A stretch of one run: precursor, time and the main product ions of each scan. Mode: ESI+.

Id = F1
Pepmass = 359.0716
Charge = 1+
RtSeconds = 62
Peak m/z  Rel. Int.
70.0649   37
204.9962  97
235.0179  109
235.9092  50
256.0443  51
272.0536  39
303.3388  46
331.0574  118
341.0604  317
345.9492  44
359.0715  1000
END

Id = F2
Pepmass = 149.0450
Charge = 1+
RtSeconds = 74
Peak m/z  Rel. Int.
65.0393   111
73.0475   544
73.8857   97
75.0265   323
87.0106   107
91.0580   1000
93.0370   524
115.9703  236
116.9665  193
121.0286  418
121.0381  115
138.9862  130
149.0449  523
END

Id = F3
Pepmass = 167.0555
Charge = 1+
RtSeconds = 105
Peak m/z  Rel. Int.
70.0655   335
72.0412   398
79.0545   406
107.0854  402
111.0928  398
121.0848  401
121.1019  368
136.8474  379
143.9771  449
149.0445  435
167.0550  1000
END

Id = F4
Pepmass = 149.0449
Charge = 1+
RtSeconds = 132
Peak m/z  Rel. Int.
72.9475   75
73.0474   426
75.0266   293
91.0579   1000
93.0370   446
115.9699  194
116.9667  89
121.0285  293
121.0381  90
121.0479  105
138.9869  131
149.0448  565
END

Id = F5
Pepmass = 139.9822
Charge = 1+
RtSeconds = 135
Peak m/z  Rel. Int.
74.0967   67
80.9456   191
98.9560   68
111.9689  23
116.9663  1000
138.0138  23
139.9821  486
END

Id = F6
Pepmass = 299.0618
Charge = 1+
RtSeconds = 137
Peak m/z  Rel. Int.
91.0577   66
111.0217  60
116.0708  95
190.1804  53
267.1125  142
283.0308  240
285.0292  176
299.0616  1000
END

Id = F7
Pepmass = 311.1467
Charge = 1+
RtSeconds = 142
Peak m/z  Rel. Int.
50.0564   56
136.0763  114
224.2142  162
237.1100  62
311.1459  1000
END

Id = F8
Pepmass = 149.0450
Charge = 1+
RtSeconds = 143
Peak m/z  Rel. Int.
73.0474   398
75.0266   280
91.0579   1000
93.0369   433
115.9701  235
116.9664  123
121.0285  396
131.0495  94
149.0452  501
END

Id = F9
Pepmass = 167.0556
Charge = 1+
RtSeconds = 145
Peak m/z  Rel. Int.
83.9769   186
93.0702   342
107.0858  471
121.1012  336
167.0556  1000
END

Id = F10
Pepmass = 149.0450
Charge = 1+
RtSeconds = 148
Peak m/z  Rel. Int.
50.0299   81
73.0473   409
75.0267   294
91.0579   1000
93.0368   457
115.9700  164
121.0285  252
121.1022  113
138.9863  127
149.0448  464
END

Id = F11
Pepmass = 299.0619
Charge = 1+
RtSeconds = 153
Peak m/z  Rel. Int.
69.0340   199
70.0658   157
86.0970   99
91.0577   93
107.0860  169
116.0707  223
135.0802  200
140.0704  93
266.9988  71
283.0288  179
295.9136  61
299.0618  1000
END

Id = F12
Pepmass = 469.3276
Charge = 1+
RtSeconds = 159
Peak m/z  Rel. Int.
102.0917  1000
123.1169  178
220.9749  238
469.3293  358
END

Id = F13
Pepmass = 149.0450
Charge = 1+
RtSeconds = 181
Peak m/z  Rel. Int.
65.0394   137
73.0474   378
75.0268   289
75.8811   98
84.0292   93
91.0579   1000
93.0376   503
115.9704  147
116.9665  143
121.0292  526
121.0386  144
121.0642  127
149.0451  494
END

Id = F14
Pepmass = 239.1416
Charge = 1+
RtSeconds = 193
Peak m/z  Rel. Int.
57.0704   31
98.0183   104
124.1211  74
138.0493  596
139.0531  450
142.1227  315
143.1262  1000
171.2175  35
182.0766  44
210.7802  33
239.1415  485
END

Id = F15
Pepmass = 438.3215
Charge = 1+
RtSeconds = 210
Peak m/z  Rel. Int.
81.9337   55
102.0914  47
195.1387  226
222.9402  145
270.2776  54
298.2015  354
335.9960  51
338.2319  1000
438.3216  572
END

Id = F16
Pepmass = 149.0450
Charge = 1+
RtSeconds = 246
Peak m/z  Rel. Int.
65.0393   248
73.0473   455
75.0268   237
91.0579   1000
93.0367   382
93.0702   176
121.0290  846
121.0385  216
149.0450  423
END

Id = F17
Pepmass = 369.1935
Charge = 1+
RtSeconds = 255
Peak m/z  Rel. Int.
167.0557  103
171.1168  179
173.1319  170
336.1587  185
354.1700  1000
369.1922  249
END

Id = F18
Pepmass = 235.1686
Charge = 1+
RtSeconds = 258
Peak m/z  Rel. Int.
57.0705   188
81.0697   62
95.0856   84
105.0703  51
119.0854  59
133.1008  67
145.1795  48
157.1007  52
175.1482  79
179.1064  167
235.1681  1000
END

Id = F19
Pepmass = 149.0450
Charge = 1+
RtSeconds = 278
Peak m/z  Rel. Int.
65.0393   229
73.0474   614
75.0269   269
91.0580   824
93.0375   576
111.0441  138
121.0287  1000
121.0389  261
149.0450  505
END

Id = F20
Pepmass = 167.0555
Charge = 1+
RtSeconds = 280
Peak m/z  Rel. Int.
63.0779   443
63.0826   443
107.0861  846
121.1016  1000
167.0550  1000
END

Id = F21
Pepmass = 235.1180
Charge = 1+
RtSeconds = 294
Peak m/z  Rel. Int.
57.0705   49
121.1010  23
133.0645  53
137.0087  31
151.0243  99
153.0031  100
155.0190  481
156.9983  126
165.0393  35
169.0347  891
171.0140  1000
171.0384  20
172.9932  102
179.0557  77
179.1069  38
179.1425  22
181.0349  42
183.0504  276
185.0298  49
197.0660  866
199.0454  475
199.0669  18
207.0876  65
211.0820  60
217.1586  22
225.0973  842
227.0763  334
235.1171  17
END

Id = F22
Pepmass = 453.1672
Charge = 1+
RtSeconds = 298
Peak m/z  Rel. Int.
68.0427   201
86.0243   210
218.7497  1000
END

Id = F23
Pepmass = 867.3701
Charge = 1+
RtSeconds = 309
Peak m/z  Rel. Int.
218.0300  206
275.1636  23
303.3282  47
327.2260  19
338.2802  24
437.1932  176
452.2329  25
453.1675  1000
453.2360  24
640.1703  21
834.0233  21
END

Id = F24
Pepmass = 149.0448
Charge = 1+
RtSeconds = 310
Peak m/z  Rel. Int.
51.0767   113
65.0393   126
73.0474   498
75.0266   347
81.9434   130
91.0579   1000
93.0369   484
93.0708   157
107.0496  306
121.0290  578
127.9302  127
149.0450  480
END

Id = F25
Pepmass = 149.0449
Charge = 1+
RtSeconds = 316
Peak m/z  Rel. Int.
60.9295   122
65.0394   194
73.0475   380
75.0268   239
82.9646   134
91.0580   1000
93.0371   456
107.0864  147
121.0287  577
121.0390  145
149.0450  536
END

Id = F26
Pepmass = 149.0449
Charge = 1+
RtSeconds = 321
Peak m/z  Rel. Int.
65.0393   291
73.0474   528
75.0268   223
91.0580   1000
93.0371   506
121.0284  623
149.0446  538
END

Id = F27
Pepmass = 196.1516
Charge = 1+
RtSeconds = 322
Peak m/z  Rel. Int.
55.9350   11
61.0111   80
62.9902   30
73.0475   49
75.0264   32
79.0215   64
81.0006   18
81.0704   158
87.0629   16
89.0422   17
91.0578   1000
93.0371   66
95.0160   20
105.0733  119
107.0526  133
109.0680  34
114.0735  30
117.0727  23
145.1037  26
173.1356  300
191.1457  11
196.1514  38
END

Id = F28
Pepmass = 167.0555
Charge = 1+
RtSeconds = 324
Peak m/z  Rel. Int.
121.1015  543
121.9893  454
139.1230  546
154.1503  570
167.0547  1000
END

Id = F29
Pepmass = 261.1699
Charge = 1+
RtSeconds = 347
Peak m/z  Rel. Int.
136.0757  35
151.0240  136
153.0034  78
155.0190  224
156.9982  66
167.0553  174
169.0346  929
171.0138  673
172.9928  45
179.0553  84
181.0710  128
183.0503  160
185.0295  50
195.0867  312
197.0659  1000
199.0452  481
205.1075  35
207.0869  73
209.1022  231
211.0818  48
223.1179  480
225.0971  879
227.0764  260
233.1393  41
235.1184  45
237.1336  236
251.1492  692
253.1283  383
END

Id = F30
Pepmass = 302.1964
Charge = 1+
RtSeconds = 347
Peak m/z  Rel. Int.
50.8964   41
155.0194  96
169.0348  224
171.0137  201
179.0549  70
183.0504  78
186.0304  47
195.0875  76
197.0661  313
199.0449  159
207.0877  53
209.1015  108
223.1188  211
225.0973  421
227.0764  109
237.1341  183
251.1486  480
253.1285  289
261.1716  68
279.1803  1000
END

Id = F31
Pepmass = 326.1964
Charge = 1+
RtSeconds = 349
Peak m/z  Rel. Int.
137.0084  16
153.0034  103
155.0190  195
171.0139  1000
194.0292  15
219.0867  35
221.1023  134
237.0971  390
285.1706  11
303.1804  231
END

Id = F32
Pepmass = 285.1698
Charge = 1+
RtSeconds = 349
Peak m/z  Rel. Int.
137.0084  18
153.0033  98
155.0189  214
171.0137  1000
194.0298  24
219.0865  17
221.1021  61
237.0969  180
END

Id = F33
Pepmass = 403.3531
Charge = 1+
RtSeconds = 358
Peak m/z  Rel. Int.
57.0706   139
74.0971   1000
218.0448  603
303.3391  69
END

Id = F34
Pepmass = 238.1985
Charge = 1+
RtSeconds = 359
Peak m/z  Rel. Int.
59.0318   131
61.0110   119
71.0862   69
73.0474   280
75.0266   152
77.0055   15
77.0423   246
79.0215   93
81.0705   49
83.0859   22
87.0629   15
91.0579   871
93.0371   192
95.0167   23
95.0857   20
105.0733  93
109.1014  30
114.0731  25
115.0939  281
117.0731  29
121.1008  16
133.1044  1000
151.1152  90
156.1195  35
159.1199  24
203.1786  25
215.1826  97
221.1898  17
END

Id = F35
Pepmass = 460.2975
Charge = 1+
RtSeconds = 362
Peak m/z  Rel. Int.
57.0706   147
74.0970   1000
155.8862  15
257.0718  13
275.0830  308
331.1456  363
368.3936  13
387.2076  89
400.8633  12
END

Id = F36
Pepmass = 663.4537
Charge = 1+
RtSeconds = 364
Peak m/z  Rel. Int.
57.0706   252
251.0473  40
307.1058  33
327.0786  438
383.1411  507
439.2036  694
495.1835  38
495.2660  1000
551.3298  403
607.3876  117
634.7810  35
663.4573  52
END

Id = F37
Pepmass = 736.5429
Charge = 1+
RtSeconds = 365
Peak m/z  Rel. Int.
57.0707   184
74.0971   1000
200.8710  26
217.8374  193
217.8642  104
253.1597  26
303.3292  49
327.0790  33
383.1372  51
439.2038  64
477.0494  26
495.2635  112
551.3251  68
607.3823  39
END

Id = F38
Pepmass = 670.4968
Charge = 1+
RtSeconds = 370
Peak m/z  Rel. Int.
119.0857  1000
145.1002  62
227.0820  162
383.3305  75
389.2092  65
506.4542  54
549.5062  54
558.4877  57
END

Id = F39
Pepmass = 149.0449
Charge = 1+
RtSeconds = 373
Peak m/z  Rel. Int.
91.0579   1000
93.0702   877
107.0862  835
121.0287  923
149.0445  693
END

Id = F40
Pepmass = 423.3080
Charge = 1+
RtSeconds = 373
Peak m/z  Rel. Int.
57.0706   590
112.1292  19
227.1062  37
260.1613  23
283.1677  33
303.3371  29
339.2329  60
363.2869  385
363.3364  30
423.3073  1000
END

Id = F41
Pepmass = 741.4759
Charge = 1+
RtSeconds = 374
Peak m/z  Rel. Int.
57.0320   28
80.0235   29
89.0602   92
118.8757  32
218.1412  330
303.3250  70
309.2786  348
310.2817  292
513.2120  31
741.4761  1000
END

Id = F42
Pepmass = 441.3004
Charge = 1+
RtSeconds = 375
Peak m/z  Rel. Int.
57.0706   259
74.0969   35
83.0860   13
91.0991   12
95.0859   20
227.1052  13
235.1249  33
253.1353  103
303.3185  13
329.1668  297
339.2315  43
367.2259  19
385.2291  1000
END

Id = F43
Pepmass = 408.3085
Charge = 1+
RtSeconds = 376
Peak m/z  Rel. Int.
57.0705   84
66.8907   54
81.0190   1000
94.0268   342
108.0422  70
122.0575  64
136.0736  61
150.0891  84
164.1052  66
169.9723  45
178.1200  112
206.1512  87
221.1739  52
250.1773  346
266.1739  58
303.3436  96
342.9372  49
352.2476  56
408.3088  81
END

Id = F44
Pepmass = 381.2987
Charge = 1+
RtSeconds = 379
Peak m/z  Rel. Int.
55.0549   561
57.0341   59
57.0706   292
67.0549   447
69.0705   1000
71.0498   63
71.0861   141
79.0547   120
81.0704   648
83.0860   796
85.0653   53
85.1016   75
93.0703   202
95.0859   756
97.0650   38
97.1016   445
107.0857  144
109.1015  392
111.0807  37
111.1172  135
117.0549  39
121.1013  318
123.1173  103
135.1170  209
149.1322  109
247.2423  66
265.2524  132
381.2980  746
END

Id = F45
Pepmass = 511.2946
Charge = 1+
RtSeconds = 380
Peak m/z  Rel. Int.
93.1013   32
243.7770  23
275.1161  51
303.3175  33
376.6540  29
436.0216  29
481.2849  625
511.2922  1000
END

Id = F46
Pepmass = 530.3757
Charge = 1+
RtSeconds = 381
Peak m/z  Rel. Int.
57.0706   118
74.0970   1000
289.0991  42
345.1611  134
401.2234  323
457.2854  64
END

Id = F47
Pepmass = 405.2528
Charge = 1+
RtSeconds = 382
Peak m/z  Rel. Int.
76.0041   21
218.7835  138
218.8093  41
221.8314  25
237.0648  70
293.1276  1000
293.1649  60
303.3438  36
349.2280  70
405.2501  248
END

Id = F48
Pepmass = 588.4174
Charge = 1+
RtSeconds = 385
Peak m/z  Rel. Int.
57.0706   122
74.0970   1000
218.1434  19
291.0777  40
347.1404  65
403.2030  121
459.2651  58
515.3291  26
END

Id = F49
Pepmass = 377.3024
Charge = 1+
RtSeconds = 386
Peak m/z  Rel. Int.
72.9367   12
83.0109   95
153.0160  16
196.0599  13
218.7886  100
255.0517  11
265.1417  26
303.3212  19
311.1071  14
317.2815  252
377.3031  1000
END

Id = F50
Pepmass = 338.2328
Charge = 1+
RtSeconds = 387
Peak m/z  Rel. Int.
57.0707   38
97.1016   37
153.0037  39
155.0192  50
165.0396  132
167.0557  46
171.0139  261
180.0306  27
183.0505  1000
215.2569  29
249.1333  205
303.3357  44
END

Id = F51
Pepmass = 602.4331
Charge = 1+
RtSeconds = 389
Peak m/z  Rel. Int.
57.0707   96
68.9711   27
74.0970   1000
117.9289  31
149.0677  28
212.1967  31
218.7627  142
218.7894  88
303.3326  40
361.1559  96
417.2180  157
443.9555  33
473.2808  108
529.3438  56
END

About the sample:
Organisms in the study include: Botrytis cinerea, Bacillus subtilis
Mass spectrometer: Q Exactive HF
Method: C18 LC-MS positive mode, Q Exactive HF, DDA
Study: Botrytis-Bacillus - Interaction
Repository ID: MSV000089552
